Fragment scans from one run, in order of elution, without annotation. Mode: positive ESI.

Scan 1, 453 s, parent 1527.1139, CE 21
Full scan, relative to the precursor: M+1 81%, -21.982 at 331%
184.0732 (411), 185.0765 (25), 504.3456 (9), 577.5189 (65), 578.5217 (37), 599.5002 (177), 600.5039 (130), 603.5347 (12), 723.4927 (200), 724.4963 (159), 725.5004 (12), 760.5847 (156), 761.5869 (42), 762.5903 (8), 766.5722 (13), 767.5747 (14), 768.5939 (15), 782.5668 (581), 783.5701 (462), 784.5785 (32), 788.5123 (8), 1527.1195 (999)

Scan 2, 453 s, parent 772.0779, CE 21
86.0963 (16), 164.0081 (13), 184.0732 (999), 185.0769 (14), 603.5358 (30), 630.5433 (18), 631.5074 (16), 729.4822 (29)

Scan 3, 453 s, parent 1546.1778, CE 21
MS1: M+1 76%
184.0732 (979), 185.0772 (16), 198.0891 (22), 760.5851 (183), 761.5891 (23), 782.5674 (18), 783.5703 (12), 786.6003 (175), 787.6038 (17), 1546.1777 (999)

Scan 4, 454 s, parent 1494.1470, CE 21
184.0733 (928), 185.0770 (25), 198.0891 (14), 361.2737 (50), 387.2888 (26), 390.2775 (28), 603.5345 (226), 604.5369 (21), 609.5219 (12), 627.5347 (9), 733.5560 (16), 734.5689 (126), 735.5742 (14), 744.5479 (26), 750.5378 (31), 760.5854 (155), 761.5842 (33), 762.5914 (14), 1494.1401 (999)

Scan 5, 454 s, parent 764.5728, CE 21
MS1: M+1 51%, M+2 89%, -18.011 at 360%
86.0966 (29), 102.1276 (999), 184.0732 (924), 185.0768 (377), 186.0776 (380), 187.0811 (79), 579.5325 (30), 607.3922 (23), 624.9929 (12), 663.4528 (12), 705.4841 (13)

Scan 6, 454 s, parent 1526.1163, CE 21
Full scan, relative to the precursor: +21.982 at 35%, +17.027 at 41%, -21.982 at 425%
184.0733 (999), 185.0768 (16), 203.0852 (11), 577.5190 (16), 599.5008 (36), 600.5040 (34), 601.5074 (14), 723.4923 (41), 724.4965 (43), 725.4987 (19), 760.5850 (632), 761.5883 (60), 768.5920 (55), 782.5671 (93), 783.5704 (127), 784.5790 (92), 786.5986 (10)

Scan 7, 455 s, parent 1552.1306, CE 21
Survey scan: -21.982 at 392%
184.0733 (791), 185.0767 (22), 577.5196 (28), 578.5226 (25), 599.5006 (66), 600.5035 (56), 603.5350 (47), 625.5165 (124), 723.4921 (76), 724.4960 (74), 725.4997 (37), 749.5092 (138), 760.5846 (320), 761.5876 (67), 782.5666 (185), 783.5704 (224), 784.5787 (145), 786.6027 (44), 792.5901 (27), 808.5822 (393), 809.5855 (62), 1552.1334 (999)

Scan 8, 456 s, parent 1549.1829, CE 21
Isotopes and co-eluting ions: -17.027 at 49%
184.0732 (999), 185.0771 (139), 186.0776 (59), 504.3446 (24), 577.5182 (72), 599.5005 (290), 600.5044 (34), 723.4929 (349), 724.4931 (34), 760.5840 (125), 761.5865 (72), 762.5908 (58), 763.5947 (36), 782.5668 (854), 783.5692 (104), 786.5999 (49), 787.6042 (60), 788.6075 (73), 789.6072 (27), 806.5064 (17), 808.5804 (34), 1549.1893 (419)

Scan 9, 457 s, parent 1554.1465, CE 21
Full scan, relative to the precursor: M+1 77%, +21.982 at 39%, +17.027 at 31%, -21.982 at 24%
184.0732 (999), 185.0768 (65), 625.5176 (15), 723.4930 (11), 760.5844 (51), 761.5884 (38), 768.5917 (11), 769.5937 (10), 782.5668 (28), 783.5656 (15), 786.6002 (393), 787.6035 (347), 788.5156 (11), 788.6057 (17), 794.6049 (17), 795.6086 (17), 808.5822 (26), 809.5854 (18), 810.5928 (16), 811.6041 (13), 812.5184 (22)

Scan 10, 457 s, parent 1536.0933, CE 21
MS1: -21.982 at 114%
164.0085 (39), 184.0734 (742), 185.0769 (24), 341.3051 (144), 603.5333 (41), 627.5345 (883), 628.5367 (84), 651.5325 (29), 760.5856 (106), 761.5930 (32), 766.5371 (32), 767.5420 (29), 768.5509 (166), 782.5644 (31), 783.5714 (24), 786.5999 (265), 787.6036 (40), 790.5338 (32), 791.5410 (52), 792.5389 (39), 808.5843 (33), 1536.1035 (999)

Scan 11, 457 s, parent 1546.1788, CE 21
184.0732 (999), 185.0769 (147), 186.0776 (53), 198.0884 (19), 504.3444 (20), 577.5178 (14), 599.5008 (49), 600.5032 (14), 723.4941 (51), 760.5848 (67), 761.5880 (96), 762.5907 (79), 763.5951 (32), 782.5665 (152), 783.5716 (28), 786.6006 (55), 787.6039 (91), 788.6058 (77), 789.6078 (35), 808.5790 (20)

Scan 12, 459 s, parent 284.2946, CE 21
203.0864 (14), 284.2946 (999)

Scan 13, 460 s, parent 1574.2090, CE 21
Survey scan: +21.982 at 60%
184.0732 (880), 185.0769 (102), 186.0775 (20), 198.0891 (22), 504.3457 (11), 599.5019 (12), 625.5159 (26), 723.4905 (14), 749.5093 (21), 782.5687 (28), 783.5664 (14), 786.6007 (122), 787.6036 (182), 788.6064 (95), 808.5814 (49), 809.5842 (17), 1574.2020 (999)

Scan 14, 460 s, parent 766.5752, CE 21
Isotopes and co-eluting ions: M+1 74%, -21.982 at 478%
86.0966 (29), 88.1122 (14), 102.1277 (251), 103.1311 (53), 120.9661 (80), 145.9979 (10), 146.9819 (30), 162.9556 (14), 164.0084 (221), 184.0733 (999), 185.0774 (16), 561.5233 (29), 583.5068 (26), 603.5343 (134), 604.5405 (11), 625.5160 (312), 626.5201 (17), 643.5303 (12), 707.4977 (92), 723.4943 (135), 766.5652 (912)

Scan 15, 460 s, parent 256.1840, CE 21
194.0092 (64), 256.1841 (999)

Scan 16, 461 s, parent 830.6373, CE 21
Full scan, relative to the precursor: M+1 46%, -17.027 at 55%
99.9533 (102), 102.0505 (81), 130.0112 (85), 184.0735 (736), 203.9524 (80), 395.0129 (110), 406.7861 (104), 421.3596 (109), 436.1754 (89), 438.5077 (90), 504.3442 (376), 505.5428 (94), 645.5794 (999), 647.5005 (343), 771.4882 (217), 786.6008 (110)

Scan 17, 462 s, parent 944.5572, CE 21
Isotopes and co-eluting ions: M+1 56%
146.9818 (180), 203.0856 (41), 467.2513 (12), 504.3444 (11), 603.5347 (104), 625.5156 (373), 626.5214 (22), 749.5090 (356), 750.5123 (28), 808.5822 (927), 809.5862 (73), 944.5577 (999)

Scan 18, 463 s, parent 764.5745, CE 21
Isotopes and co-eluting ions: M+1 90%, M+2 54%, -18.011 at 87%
102.1276 (999), 179.9821 (12), 184.0732 (162), 185.0768 (50), 186.0778 (62), 187.0810 (14), 361.2734 (32), 378.2760 (15), 387.2897 (70), 404.2913 (12), 551.3260 (10), 579.5287 (23), 607.3898 (19), 623.5418 (11), 663.4501 (10), 721.4533 (19), 764.5757 (487)

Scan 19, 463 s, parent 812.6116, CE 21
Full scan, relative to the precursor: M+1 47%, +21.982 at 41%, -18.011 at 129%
86.0964 (17), 184.0732 (999), 185.0771 (62), 186.0775 (28), 207.9980 (22), 627.5372 (11), 812.6135 (850)

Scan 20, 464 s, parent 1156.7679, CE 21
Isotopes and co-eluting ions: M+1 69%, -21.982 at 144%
994.7162 (32), 1156.7688 (999)

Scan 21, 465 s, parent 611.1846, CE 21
74.0964 (503), 91.0574 (34), 221.0844 (71), 239.0949 (66), 279.2682 (37), 281.2950 (195), 282.2791 (174), 282.2983 (53), 283.2822 (40), 286.0099 (39), 299.0616 (85), 299.3057 (348), 300.0621 (55), 300.3090 (57), 355.0696 (379), 356.0705 (495), 357.0672 (38), 416.0370 (47), 490.0558 (31), 537.5349 (794), 538.5394 (255), 611.1844 (999)

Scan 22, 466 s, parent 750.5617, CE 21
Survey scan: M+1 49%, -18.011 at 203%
81.0699 (14), 88.1120 (999), 120.9661 (14), 146.9819 (36), 164.0082 (34), 184.0733 (195), 185.0771 (19), 186.0777 (11), 361.2749 (32), 364.2612 (19), 387.2895 (71), 390.2771 (18), 496.3392 (39), 587.5406 (14), 604.5387 (12), 607.3921 (17), 609.5206 (23), 626.5192 (59), 663.4532 (17), 707.4944 (76), 718.5745 (13), 750.5526 (705)

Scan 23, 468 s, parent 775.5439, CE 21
86.0963 (14), 164.0083 (18), 184.0732 (999), 185.0769 (127), 634.5237 (17), 732.5016 (43)

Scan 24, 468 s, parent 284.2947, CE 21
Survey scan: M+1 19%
88.0756 (6), 284.2947 (999)

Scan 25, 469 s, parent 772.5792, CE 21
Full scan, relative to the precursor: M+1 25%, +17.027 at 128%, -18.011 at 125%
86.0964 (13), 167.9795 (16), 184.0733 (999), 185.0769 (100), 186.0777 (32), 603.5328 (19), 629.5480 (42), 630.5535 (89), 631.5566 (523), 632.5595 (10), 729.4777 (19), 772.5903 (710)

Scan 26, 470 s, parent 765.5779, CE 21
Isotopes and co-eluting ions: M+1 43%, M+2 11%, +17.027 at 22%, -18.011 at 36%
85.1012 (11), 102.1277 (999), 103.1310 (129), 184.0733 (76), 236.2374 (23), 237.2403 (19), 262.2529 (13), 264.2685 (117), 265.2717 (74), 388.2932 (13), 585.5786 (30), 587.5962 (15), 603.5908 (21), 608.3925 (18), 664.4539 (15), 707.4979 (23), 765.5747 (386)

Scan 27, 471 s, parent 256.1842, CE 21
88.0757 (10), 194.0092 (55), 256.1841 (999)

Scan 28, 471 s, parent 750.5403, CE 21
81.0698 (10), 88.1120 (739), 95.0854 (14), 109.1010 (9), 120.9661 (51), 146.9817 (11), 164.0083 (121), 184.0731 (86), 185.0764 (21), 186.0775 (11), 361.2724 (14), 387.2884 (17), 441.2363 (13), 496.3378 (10), 587.5415 (34), 607.5566 (9), 609.5181 (53), 626.5177 (19), 663.4508 (13), 707.4982 (219), 708.4948 (11), 750.5455 (999)

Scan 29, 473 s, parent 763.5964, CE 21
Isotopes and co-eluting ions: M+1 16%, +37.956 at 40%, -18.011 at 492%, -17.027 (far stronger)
86.0964 (18), 102.1277 (132), 184.0732 (999), 185.0768 (202), 186.0775 (74), 578.5219 (43), 720.5018 (13), 763.6014 (906)

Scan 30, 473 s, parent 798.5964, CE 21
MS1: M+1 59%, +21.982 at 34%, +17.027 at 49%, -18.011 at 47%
86.0963 (38), 102.1278 (14), 162.9558 (26), 184.0732 (999), 185.0770 (80), 186.0775 (22), 655.5643 (16), 656.5692 (34), 657.5731 (227), 739.4610 (43), 755.4996 (33), 798.6053 (618)

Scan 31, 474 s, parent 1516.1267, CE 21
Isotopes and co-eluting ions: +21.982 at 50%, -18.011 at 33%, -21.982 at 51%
164.0083 (89), 184.0732 (116), 205.1952 (8), 271.2429 (9), 341.3049 (96), 605.5497 (600), 606.5527 (73), 607.5547 (10), 627.5314 (40), 628.5350 (54), 629.5495 (509), 630.5530 (44), 709.5140 (9), 725.5080 (33), 726.5118 (40), 727.5151 (20), 746.5835 (50), 768.5496 (118), 769.5528 (175), 770.5596 (138), 790.5367 (15), 1516.1273 (999)

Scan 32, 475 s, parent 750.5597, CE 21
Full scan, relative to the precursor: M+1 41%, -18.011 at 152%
88.1120 (999), 120.9660 (17), 164.0083 (40), 184.0734 (118), 185.0772 (32), 186.0774 (38), 551.3269 (10), 587.5383 (11), 607.3884 (17), 607.5560 (30), 608.5606 (34), 609.5674 (64), 626.5172 (11), 652.5367 (22), 663.4529 (12), 707.4974 (72), 750.5519 (694)

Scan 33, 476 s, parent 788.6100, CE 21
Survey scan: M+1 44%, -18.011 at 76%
86.0964 (17), 184.0732 (999), 185.0768 (133), 186.0772 (16), 605.5500 (29), 788.6143 (34)

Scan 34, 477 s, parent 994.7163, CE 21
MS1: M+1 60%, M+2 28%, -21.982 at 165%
994.7158 (999)

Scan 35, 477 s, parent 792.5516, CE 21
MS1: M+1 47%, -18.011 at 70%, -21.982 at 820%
86.0965 (18), 120.9660 (48), 146.9820 (31), 164.0083 (140), 184.0733 (343), 185.0769 (53), 186.0780 (40), 262.2530 (43), 263.2570 (28), 264.2700 (27), 341.3050 (18), 465.2372 (14), 605.5490 (22), 606.5519 (34), 607.5577 (135), 609.5212 (29), 629.5504 (71), 651.5320 (363), 652.5345 (16), 733.5135 (157), 749.5084 (157), 792.5439 (999)

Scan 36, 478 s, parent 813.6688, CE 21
86.0965 (20), 184.0733 (999), 185.0769 (130), 186.0774 (12)

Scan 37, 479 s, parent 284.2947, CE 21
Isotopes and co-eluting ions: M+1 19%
284.0556 (14), 284.2947 (999)

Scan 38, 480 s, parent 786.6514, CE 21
86.0965 (16), 184.0732 (999), 185.0770 (22)

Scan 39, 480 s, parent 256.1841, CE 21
88.0757 (9), 194.0093 (54), 256.1841 (999)

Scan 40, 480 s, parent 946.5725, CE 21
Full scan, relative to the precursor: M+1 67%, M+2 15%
146.9817 (189), 504.3438 (11), 605.5498 (113), 606.5495 (10), 627.5314 (329), 628.5350 (19), 751.5242 (379), 752.5260 (30), 810.5980 (912), 811.6013 (71), 946.5735 (999)

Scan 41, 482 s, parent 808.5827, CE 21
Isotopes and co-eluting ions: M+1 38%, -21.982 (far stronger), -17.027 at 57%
86.0965 (53), 146.9818 (134), 164.0079 (17), 184.0733 (332), 262.2512 (17), 264.2685 (35), 511.2757 (22), 554.3203 (28), 603.5347 (76), 610.5886 (13), 624.5648 (13), 625.4559 (10), 625.5114 (176), 625.5701 (43), 628.6017 (26), 667.5629 (25), 748.5581 (13), 749.5018 (156), 750.5040 (14), 776.5464 (16), 790.6568 (51), 808.5764 (999)

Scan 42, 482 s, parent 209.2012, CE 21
149.0232 (47), 167.0336 (9), 209.2010 (999)

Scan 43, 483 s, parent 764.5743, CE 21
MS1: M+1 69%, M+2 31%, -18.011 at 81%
102.1276 (999), 184.0733 (132), 185.0771 (33), 186.0773 (18), 551.3248 (14), 607.3875 (13), 663.4478 (15), 764.5712 (431)

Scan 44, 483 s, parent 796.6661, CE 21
86.0963 (16), 184.0732 (999), 185.0769 (13), 264.2689 (17), 616.6044 (13), 655.5648 (98), 778.6547 (31)

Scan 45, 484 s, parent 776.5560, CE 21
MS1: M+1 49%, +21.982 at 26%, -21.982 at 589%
86.0967 (8), 95.0857 (9), 97.0650 (7), 120.9661 (61), 121.1014 (7), 135.1168 (9), 145.9980 (21), 164.0084 (146), 184.0733 (417), 185.0770 (22), 186.0778 (13), 279.2680 (22), 386.2414 (7), 417.2346 (9), 493.2689 (48), 591.5303 (8), 613.5555 (33), 635.5360 (98), 653.5486 (18), 733.5139 (339), 734.5100 (10), 776.5485 (999)

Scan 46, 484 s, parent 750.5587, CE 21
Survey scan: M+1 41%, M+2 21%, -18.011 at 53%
88.1120 (999), 146.9817 (25), 184.0732 (42), 185.0766 (11), 551.3288 (11), 605.5504 (13), 607.3908 (20), 627.5322 (29), 663.4531 (21), 750.5577 (512)

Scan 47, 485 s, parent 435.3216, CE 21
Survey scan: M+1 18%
132.0614 (210), 136.0560 (230), 386.2910 (256), 435.3265 (999)

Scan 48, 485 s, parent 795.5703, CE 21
86.0964 (46), 120.9661 (36), 146.9818 (22), 164.0083 (110), 184.0733 (999), 185.0771 (62), 590.5602 (26), 612.5635 (14), 632.5688 (73), 653.5494 (10), 654.5505 (138), 655.5618 (38), 735.5288 (18), 736.5331 (116), 752.5276 (70)

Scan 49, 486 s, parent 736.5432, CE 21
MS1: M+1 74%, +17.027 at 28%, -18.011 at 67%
102.1274 (22), 131.0567 (12), 184.0732 (234), 185.0768 (63), 186.0767 (27), 266.2832 (23), 495.2635 (52), 551.3272 (106), 607.3891 (131), 663.4529 (155), 736.5403 (999)

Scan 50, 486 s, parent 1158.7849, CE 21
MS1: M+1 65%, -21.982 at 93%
996.7318 (27), 1158.7843 (999)

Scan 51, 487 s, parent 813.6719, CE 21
86.0964 (21), 184.0731 (999), 185.0768 (71)

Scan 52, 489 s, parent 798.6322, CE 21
86.0964 (26), 95.0855 (17), 167.9796 (15), 184.0732 (999), 185.0770 (77), 186.0777 (23), 657.5808 (607), 658.5845 (34), 755.4943 (12), 798.6235 (688)

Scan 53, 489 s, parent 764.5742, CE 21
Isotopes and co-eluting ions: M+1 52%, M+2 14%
102.1277 (999), 103.1310 (245), 104.1070 (25), 104.1344 (12), 203.0854 (14), 264.2687 (44), 609.3975 (12), 665.4623 (17)

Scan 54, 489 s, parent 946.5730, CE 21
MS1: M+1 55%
146.9817 (187), 605.5488 (125), 607.3917 (32), 627.5310 (360), 627.5958 (19), 628.5352 (12), 629.2600 (10), 663.4511 (41), 751.5235 (393), 752.5284 (34), 810.5975 (969), 811.6002 (64), 946.5735 (999)

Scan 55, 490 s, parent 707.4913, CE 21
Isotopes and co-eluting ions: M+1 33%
184.0732 (48), 495.2643 (17), 551.3292 (24), 566.5572 (20), 607.3890 (31), 663.4532 (38), 707.4902 (999)

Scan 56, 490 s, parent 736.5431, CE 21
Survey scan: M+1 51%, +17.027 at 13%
156.1380 (45), 174.1486 (43), 289.9848 (32), 495.2668 (71), 496.2694 (214), 497.2725 (209), 551.3281 (115), 552.3313 (429), 553.3347 (540), 607.3894 (102), 608.3947 (397), 609.3492 (19), 609.3970 (909), 663.4556 (78), 664.4568 (252), 665.4603 (999), 701.2357 (35)

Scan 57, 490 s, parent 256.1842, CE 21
88.0757 (10), 125.1072 (8), 194.0093 (53), 256.1842 (999)

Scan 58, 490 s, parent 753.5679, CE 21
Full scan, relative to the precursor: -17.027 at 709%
88.1120 (759), 89.1154 (256), 90.0915 (9), 90.1187 (15), 95.0855 (9), 120.9661 (28), 164.0082 (47), 203.0849 (31), 307.3003 (13), 363.2892 (86), 391.3197 (17), 392.2925 (41), 590.5587 (27), 612.5384 (16), 666.4639 (11), 685.4357 (38), 710.5161 (101), 753.5650 (999)

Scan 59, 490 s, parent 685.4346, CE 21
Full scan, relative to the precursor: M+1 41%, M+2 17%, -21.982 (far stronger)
430.0883 (5), 685.4346 (999)

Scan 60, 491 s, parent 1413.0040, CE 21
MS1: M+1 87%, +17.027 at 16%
147.1331 (54), 167.8973 (61), 216.0343 (58), 507.5115 (50), 607.3889 (124), 663.4545 (117), 664.4554 (101), 750.5576 (725), 751.5622 (999), 752.5538 (156), 768.6725 (55), 1140.7163 (57)

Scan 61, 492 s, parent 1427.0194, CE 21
459.3679 (50), 592.0591 (49), 607.3917 (54), 663.4544 (142), 686.3754 (49), 747.5617 (46), 764.5737 (999), 765.5772 (92), 810.5917 (68), 914.3917 (58), 1023.6262 (51), 1159.8356 (47), 1204.9818 (51)

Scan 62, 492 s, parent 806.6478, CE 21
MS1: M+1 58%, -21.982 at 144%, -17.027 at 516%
806.6478 (999)

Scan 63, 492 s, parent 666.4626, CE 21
74.0962 (10), 102.1277 (999), 281.2948 (16), 282.2789 (19), 299.3058 (23), 309.3267 (22), 310.3105 (19), 327.3356 (34), 497.2730 (30), 498.2737 (29), 553.3340 (25), 554.3370 (38), 565.5665 (206), 609.3979 (18), 610.4004 (46), 666.4629 (139)

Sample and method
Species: Homo sapiens; human cytomegalovirus
Mass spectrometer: Thermo Orbitrap Exploris 240
Sample: strain: primary human foreskin fibroblasts (HFF); method: positive mode, reversed phase C18; treatment: HCMV infection with vehicle (water); time: 72 hours post infection; material: cultured primary fibroblast cells; dna synthesis inhibtor: H20 Time
Dataset: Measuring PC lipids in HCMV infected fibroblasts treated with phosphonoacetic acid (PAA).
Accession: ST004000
